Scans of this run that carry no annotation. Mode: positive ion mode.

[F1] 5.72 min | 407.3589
mass/charge;Relative
339.250;9999
340.251;2949
361.239;1272
340.193;820
271.178;761
318.076;713
240.208;630
269.174;606
331.157;594
225.221;571
309.168;571
326.172;571
330.191;559
333.201;535
338.368;535
168.075;523
240.133;523
281.247;523

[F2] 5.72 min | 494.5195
mass/charge;Relative
336.243;9999
336.742;2612
327.234;2023
318.732;1756
318.231;1510
313.220;1339
337.245;1254
337.743;1054
304.214;978
327.738;921
309.171;864
337.205;835
338.231;779
356.746;684
279.158;665
109.116;617
437.237;560
295.703;551

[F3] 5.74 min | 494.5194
mass/charge;Relative
336.242;9999
336.743;8222
318.232;2467
337.244;2442
327.233;2051
309.170;856
318.733;770
309.727;762
327.735;762
310.177;754
327.184;723
479.301;699
338.738;668
355.218;644
281.182;621
291.158;565
304.213;550
310.240;479

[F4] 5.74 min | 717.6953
mass/charge;Relative
401.221;9999
327.185;2568
339.252;2398
419.228;2386
309.174;1819
402.225;1721
310.176;743
420.237;645
263.165;561
328.182;502
383.208;476
403.225;437
537.346;378
404.222;359
422.245;359
345.203;352
580.395;352
398.261;319

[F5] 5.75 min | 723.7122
mass/charge;Relative
339.250;9999
340.254;1999
407.236;1186
341.255;476
408.235;461
409.236;269
405.211;205

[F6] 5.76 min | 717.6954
mass/charge;Relative
401.220;9999
339.250;1881
327.183;1869
419.230;1650
309.175;1638
402.224;1634
403.222;662
625.426;622
345.191;610
310.172;534
399.210;387
328.185;343
405.211;291
355.121;271
579.391;271
292.172;267
225.111;231
510.268;227

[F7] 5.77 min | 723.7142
mass/charge;Relative
339.250;9999
340.254;2221
407.237;1260
341.251;268
343.224;202
408.235;202

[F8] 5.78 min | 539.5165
mass/charge;Relative
199.058;9999
325.163;9028
339.250;6354
537.345;3441
337.239;2187
349.196;2106
537.801;2106
158.971;1984
537.891;1984
252.195;1863
326.192;1781
490.318;1741
167.110;1700
220.937;1700
222.121;1700
340.271;1700
249.187;1660
284.081;1619

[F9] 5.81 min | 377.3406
mass/charge;Relative
303.227;9999
158.111;8921
283.019;8460
336.736;8460
251.974;7999
369.776;7999
195.113;7538
280.024;7233
336.246;7233
220.934;7077
347.210;7077
171.107;6769
175.157;6769
229.072;6308
234.845;6152
307.747;6152
200.072;5999
359.907;5999

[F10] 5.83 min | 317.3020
mass/charge;Relative
315.224;9999
225.224;7653
235.204;7364
207.209;5884
253.217;4988
281.249;4842
137.140;3450
217.196;2725
109.100;2608
306.214;2494
151.147;2348
299.258;2348
226.228;2290
315.102;2116
218.201;2029
272.160;1855
251.009;1768
177.167;1740

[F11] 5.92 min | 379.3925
mass/charge;Relative
377.227;9999
377.263;6100
259.160;4555
140.032;4390
193.065;3983
191.179;3822
355.211;3822
101.002;3742
318.209;3742
202.993;3658
195.117;3577
347.137;3577
238.952;3496
301.214;3496
249.725;3414
168.885;3334
237.163;3334
337.218;3334

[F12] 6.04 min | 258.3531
mass/charge;Relative
256.298;9999
219.101;2875
196.116;2794
201.000;2511
256.263;2511
162.077;2390
199.918;1943
239.153;1943
215.004;1823
241.268;1782
154.933;1660
211.130;1660
189.161;1620
183.171;1498
236.095;1498
240.264;1457

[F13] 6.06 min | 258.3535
mass/charge;Relative
256.300;9999
101.956;1322
239.159;1322
256.264;1143
106.038;1031
163.069;1031
148.874;1009
205.134;1009
241.145;1009
124.140;986
176.028;986
256.197;919
180.941;896
223.093;874
155.176;852
70.935;807
135.122;807

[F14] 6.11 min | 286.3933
mass/charge;Relative
219.104;9999
271.243;9344
270.087;8523
174.148;8360
179.000;8198
230.153;7868
245.063;7868
125.130;7047
132.954;7047
155.102;7047
163.074;7047
208.102;7047
220.928;7047
133.101;6884
284.253;6555
190.935;6392
154.137;6230
243.132;6230

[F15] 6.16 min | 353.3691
mass/charge;Relative
257.862;9999
333.171;9803
307.072;9397
320.222;8803
351.096;8803
288.928;8600
149.129;8397
351.252;8397
297.147;7998
351.286;7998
228.017;7599
250.972;7599
323.230;7400
171.116;7001
241.184;7001
325.175;7001
346.655;7001
351.184;6598

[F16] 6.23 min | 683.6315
mass/charge;Relative
651.807;9999
451.099;9805
347.223;9611
646.165;9611
545.080;8844
681.384;8844
681.462;8844
328.925;8650
474.857;8650
635.944;8460
246.126;8266
588.668;8266
666.431;8266
400.769;8077
558.051;7883
123.115;7689
466.234;7689
597.594;7689

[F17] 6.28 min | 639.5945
mass/charge;Relative
266.187;9999
209.154;9825
202.070;9659
567.310;9493
200.101;9327
246.110;9327
430.910;8496
274.193;8330
420.213;7831
513.261;7831
516.894;7831
553.290;7831
636.453;7831
329.972;7661
564.792;7495
606.924;7495
158.964;7329
135.092;7163

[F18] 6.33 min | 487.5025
mass/charge;Relative
485.346;9999
485.276;2888
136.100;2667
383.146;2667
434.894;2667
435.001;2610
337.178;2500
392.862;2389
286.149;2332
307.163;2332
268.908;2277
394.832;2222
159.012;2167
217.054;2167
350.895;2167
359.206;2167
232.975;2112
246.095;2112

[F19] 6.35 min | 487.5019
mass/charge;Relative
485.348;9999
485.298;4206
310.961;2221
441.319;2181
310.874;1864
357.196;1824
284.180;1746
350.918;1746
376.805;1746
485.780;1746
181.082;1706
406.229;1706
303.110;1666
411.095;1627
286.917;1587
291.223;1547
354.221;1547
345.234;1467

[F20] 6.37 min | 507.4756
mass/charge;Relative
177.116;9999
226.962;9830
442.853;9300
411.991;8601
155.064;8424
360.210;8071
259.106;7895
326.893;7895
369.900;7895
309.248;7542
349.227;7542
381.188;7542
130.038;7369
242.224;7369
288.932;7369
429.136;7369
439.310;7369
165.161;7196

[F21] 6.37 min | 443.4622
mass/charge;Relative
441.317;9999
441.264;4830
441.767;2924
439.331;2500
316.119;2372
207.059;2331
167.067;2118
329.842;1991
441.138;1949
205.156;1906
424.011;1822
132.079;1780
301.139;1737
363.989;1737
226.949;1695
411.349;1695
119.082;1610
269.185;1610

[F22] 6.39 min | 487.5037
mass/charge;Relative
485.344;9999
485.296;3593
485.790;2620
435.332;1909
161.098;1835
179.101;1835
235.099;1760
207.136;1722
265.181;1722
119.082;1684
398.839;1684
409.434;1684
465.181;1648
244.994;1610
485.455;1610
316.809;1572
419.337;1572
175.071;1497

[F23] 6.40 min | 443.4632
mass/charge;Relative
441.318;9999
401.238;2183
199.117;2146
437.252;2108
222.137;1916
233.074;1801
423.933;1801
253.218;1763
239.183;1725
441.436;1686
226.952;1610
377.315;1610
411.216;1610
181.082;1571
429.420;1571
309.129;1494
441.193;1418
133.087;1379

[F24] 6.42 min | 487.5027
mass/charge;Relative
485.344;9999
133.084;1267
359.204;1250
221.136;1117
445.197;1000
402.855;900
438.347;867
447.265;867
318.991;850
229.905;800
353.273;750
485.792;750
467.380;733
485.968;733
235.163;717
295.226;717
295.848;717
328.842;717

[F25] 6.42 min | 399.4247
mass/charge;Relative
397.294;9999
228.252;2994
272.913;2538
397.236;2538
380.308;2435
181.106;2283
271.151;2283
321.908;2283
358.935;2232
383.789;2080
143.109;2030
349.101;1979
396.360;1928
121.088;1878
194.933;1878
319.222;1878
203.059;1827
397.192;1777

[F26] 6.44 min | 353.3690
mass/charge;Relative
289.196;9999
310.131;8831
235.896;8336
144.001;8169
209.097;8169
351.246;8169
351.294;7836
209.065;7502
185.137;7335
278.101;7168
293.202;7168
137.151;6668
348.852;6668
204.132;6334
316.286;6334
246.117;6167
286.923;6000
351.181;6000

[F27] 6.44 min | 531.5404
mass/charge;Relative
529.374;9999
529.318;3886
451.353;2837
226.946;2707
497.755;2314
193.123;2226
266.191;2226
480.707;2184
263.154;2008
289.227;2008
445.294;2008
271.154;1965
335.252;1965
515.358;1877
420.871;1833
528.449;1790
184.107;1746
510.321;1703

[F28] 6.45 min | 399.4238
mass/charge;Relative
397.297;9999
128.119;5175
163.001;5175
307.878;5087
262.928;4473
318.860;4473
365.730;4385
107.086;4033
242.209;4033
328.936;3946
159.120;3858
202.880;3770
207.099;3770
207.131;3682
397.203;3682
271.159;3594
262.954;3507
336.850;3243

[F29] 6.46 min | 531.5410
mass/charge;Relative
529.371;9999
263.171;914
309.168;914
145.109;896
319.169;880
515.389;863
344.976;847
353.266;830
394.939;830
529.806;830
173.074;781
359.203;781
245.047;747
393.817;747
529.110;747
140.065;731
226.952;731
526.260;731

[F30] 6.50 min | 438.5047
mass/charge;Relative
421.348;9999
422.351;4843
147.045;3913
245.137;3603
377.018;3230
93.069;3166
321.220;3105
416.162;3105
354.277;3044
388.219;2981
335.183;2795
419.334;2732
177.111;2610
379.196;2610
236.135;2546
239.144;2546
287.156;2546
399.094;2546

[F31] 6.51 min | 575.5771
mass/charge;Relative
226.948;9999
573.400;9874
307.191;6264
571.852;5783
290.104;5661
452.195;5661
529.374;5540
545.620;5422
155.085;5180
303.170;5180
491.927;5180
573.357;5180
208.011;5058
375.240;5058
516.367;5058
519.251;4937
297.059;4819
353.274;4819

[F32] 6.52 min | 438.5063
mass/charge;Relative
421.350;9999
422.355;4821
239.146;4255
250.881;3830
138.052;3618
161.089;3618
331.171;3618
330.870;3545
151.021;3403
405.897;3261
419.332;3261
251.149;3120
436.160;3120
267.208;3049
352.912;2978
177.131;2907
261.187;2907
188.119;2837

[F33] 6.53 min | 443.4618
mass/charge;Relative
441.319;9999
441.259;2754
356.288;586
193.133;557
341.192;557
137.137;537
178.099;518
214.917;498
239.184;478
291.231;478
441.754;478
175.117;469
281.924;469
404.003;459
149.028;449
346.342;449
427.353;440
165.088;430

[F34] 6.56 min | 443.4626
mass/charge;Relative
441.317;9999
441.765;1494
441.252;1375
158.969;984
285.195;917
237.130;899
261.135;849
415.505;832
173.994;815
224.025;764
250.119;764
315.190;764
235.203;747
315.109;747
236.208;713
285.950;713
112.990;696
183.104;696

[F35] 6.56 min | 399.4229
mass/charge;Relative
397.289;9999
143.033;1292
397.226;952
178.171;934
136.084;915
397.744;879
319.155;861
207.105;843
271.148;843
383.268;772
397.180;754
322.241;718
119.088;700
241.163;700
299.223;700
157.096;682
243.098;682
262.919;682

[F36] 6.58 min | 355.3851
mass/charge;Relative
353.266;9999
353.335;229

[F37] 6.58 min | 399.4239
mass/charge;Relative
397.292;9999
380.343;1484
119.083;1171
152.949;996
105.067;976
149.098;956
328.939;938
283.261;918
397.734;898
341.147;879
353.225;879
213.005;859
358.073;859
307.271;820
363.333;801
266.135;781
267.152;781
383.318;781

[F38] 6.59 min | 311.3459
mass/charge;Relative
309.242;9999
300.918;3612
224.024;3420
179.104;3034
186.773;2904
241.843;2904
279.240;2904
190.937;2839
232.929;2839
278.184;2774
308.157;2582
309.199;2516
161.091;2452
272.302;2452
309.173;2452
119.959;2387
107.088;2323

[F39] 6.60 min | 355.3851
mass/charge;Relative
353.267;9999
288.918;302
220.932;272
229.155;230
295.185;217
293.257;213
332.206;213
272.250;208
316.891;204

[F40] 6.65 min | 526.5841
mass/charge;Relative
509.401;9999
327.198;3225
510.401;3200
133.085;1925
221.133;1750
271.259;1525
505.330;1400
144.077;1350
239.147;1225
177.113;1200
213.057;1200
89.056;1175
283.198;1175
187.037;1150
118.008;1125
500.306;1125
111.117;1075
294.939;1075

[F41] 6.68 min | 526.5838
mass/charge;Relative
509.403;9999
510.411;4839
327.201;3554
133.087;2013
177.110;1627
309.186;1585
175.098;1285
440.476;1156
127.148;1092
309.910;1092
328.208;1092
358.164;1092
357.242;1070
373.184;1070
175.148;1049
399.293;1049
283.168;1006
315.283;1006

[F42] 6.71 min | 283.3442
mass/charge;Relative
247.240;9999
265.252;8495
163.147;3496
139.110;3296
177.164;3266
135.115;2773
125.101;2600
137.132;2456
227.199;2312
107.085;2225
209.188;2081
149.131;1994
123.122;1849
191.178;1849
167.145;1705
236.187;1676
199.165;1589
121.104;1503

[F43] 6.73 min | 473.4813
mass/charge;Relative
330.208;9999
336.011;8985
471.374;8307
402.863;8139
441.173;7971
360.889;7629
203.922;7118
408.209;7118
454.312;7118
207.071;6950
269.967;6950
394.857;6950
441.252;6950
396.880;6782
414.273;6782
318.871;6611
339.210;6611
470.411;6611

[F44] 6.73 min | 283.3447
mass/charge;Relative
247.243;9999
265.255;9838
153.128;9516
149.133;6342
163.146;4301
167.141;3764
123.117;3601
135.118;3440
148.974;3171
199.169;3064
162.970;3010
171.143;2956
107.083;2903
126.976;2849
234.167;2849
125.097;2795
157.122;2741
185.147;2688

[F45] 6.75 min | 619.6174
mass/charge;Relative
287.311;9999
617.402;9633
121.067;9267
515.824;9084
451.273;8909
353.177;8726
220.929;8543
305.168;8360
322.205;8360
415.874;8178
569.437;8178
335.296;7812
305.227;7633
521.470;7454
269.160;7271
288.916;7271
348.210;7271
488.069;7271

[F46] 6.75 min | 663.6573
mass/charge;Relative
557.723;9999
112.078;8225
302.221;8225
558.842;8065
205.163;7904
355.287;7743
573.909;7422
167.098;7261
302.180;7261
604.781;7100
211.127;6612
430.948;6612
444.279;6612
516.303;6612
646.161;6612
288.923;6452
459.267;6452
292.205;6291

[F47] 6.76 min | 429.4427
mass/charge;Relative
226.952;9999
226.964;8509
207.114;8211
342.939;8062
293.223;7466
427.761;7318
427.922;6865
358.910;6716
358.137;6567
385.241;6567
178.078;6418
385.327;6418
324.151;6269
351.198;6269
386.293;6120
367.334;5971
283.192;5822
345.233;5822

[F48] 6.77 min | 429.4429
mass/charge;Relative
226.952;9999
134.019;7235
427.308;7235
394.066;5786
355.289;5654
277.077;5525
244.932;5261
303.104;5261
413.346;5261
161.134;4867
315.229;4867
339.209;4867
253.206;4735
390.980;4735
262.103;4603

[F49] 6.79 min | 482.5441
mass/charge;Relative
465.378;9999
283.176;4467
466.381;4187
177.109;1792
284.178;1042
271.263;958
479.316;843
133.085;750
465.466;677
331.877;656
166.085;604
188.086;583
141.164;573
467.388;573
196.105;562
212.048;562
221.135;552
171.134;531

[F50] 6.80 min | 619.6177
mass/charge;Relative
137.102;9999
355.284;9999
286.315;9219
402.009;8591
424.914;8281
117.061;8122
215.104;7970
513.359;7501
207.116;7342
233.148;7032
287.304;7032
315.197;6718
416.828;6407
420.174;6407
501.799;6407
271.226;6248
181.104;5938
288.922;5938

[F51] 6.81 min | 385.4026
mass/charge;Relative
371.222;9999
383.275;8623
299.044;7412
366.320;7412
370.330;7239
351.224;6895
300.911;6723
283.195;6551
311.204;6551
325.140;6551
381.070;6551
320.917;6207
363.143;6207
311.250;5688

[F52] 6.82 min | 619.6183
mass/charge;Relative
286.305;9999
617.410;5882
287.315;4966
349.154;3267
132.084;3072
147.086;3072
227.144;3072
228.057;3072
433.285;3072
442.336;3072
491.702;3006
327.934;2941
153.101;2875
188.034;2875
307.184;2809
388.799;2746
164.074;2680
601.409;2680

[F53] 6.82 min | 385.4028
mass/charge;Relative
311.252;9999
383.277;5414
254.217;4164
225.038;3499
326.746;3416
383.128;3416
215.983;3249
255.128;3083
272.920;3083
365.308;2916
369.239;2916

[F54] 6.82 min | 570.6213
mass/charge;Relative
371.225;9999
230.917;5619
454.813;5125
178.125;4960
554.436;4877
129.986;4794
377.204;4628
310.197;4297
149.100;4214
454.359;4131
346.889;3886
395.189;3886
371.291;3803
469.247;3803
190.073;3720
226.947;3720
315.299;3638
255.071;3555

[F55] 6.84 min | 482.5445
mass/charge;Relative
465.376;9999
283.176;4336
466.379;3359
177.109;1824
441.282;1312
315.288;1248
133.083;1216
271.261;1136
284.175;1104
128.059;1072
312.145;960
296.191;928
332.950;832
370.904;816
132.984;800
183.214;784
222.758;752
164.906;736

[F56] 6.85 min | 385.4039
mass/charge;Relative
311.257;9999
213.040;5999
305.200;5999
320.885;5158
260.932;4841
276.300;4737
276.981;4420
107.080;4316
195.112;4316
223.085;3895
382.365;3895
371.238;3683
383.077;3683

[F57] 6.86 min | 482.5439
mass/charge;Relative
465.378;9999
283.174;5341
466.380;4802
133.084;1813
177.112;1799
284.178;1671
355.289;1175
271.263;991
478.337;765
467.389;723
479.365;723
107.977;708
162.115;680
466.797;680
265.168;666
221.142;637
285.186;637
336.211;637

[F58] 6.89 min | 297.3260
mass/charge;Relative
286.105;9999
225.212;7071
234.067;6536
283.171;6536
257.245;6269
166.962;6002
173.069;6002
263.235;5868
275.252;5868
281.252;5868
244.099;5601
207.208;5467
211.064;5467
158.966;5066
277.213;5066
183.139;4935
279.141;4935
191.183;4802

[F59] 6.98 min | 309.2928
mass/charge;Relative
221.152;9999
221.187;6291
284.987;6179
299.671;6179
111.040;5954
181.962;5394
304.089;5279
270.121;5057
199.169;4942
307.224;4942
290.145;4720
305.308;4608
75.899;4383
249.083;4045

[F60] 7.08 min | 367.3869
mass/charge;Relative
201.043;9999
309.206;9644
144.085;9462
263.194;8032
277.260;7859
94.074;7677
233.073;7144
365.100;7144
247.167;6962
346.209;6784
365.244;6607

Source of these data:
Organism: Cyanobacteria
Instrument: maXis
Preparation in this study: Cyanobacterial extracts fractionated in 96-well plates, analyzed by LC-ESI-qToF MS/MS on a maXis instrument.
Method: LC-ESI-qToF MS/MS, maXis
Study: Cyanobacteria
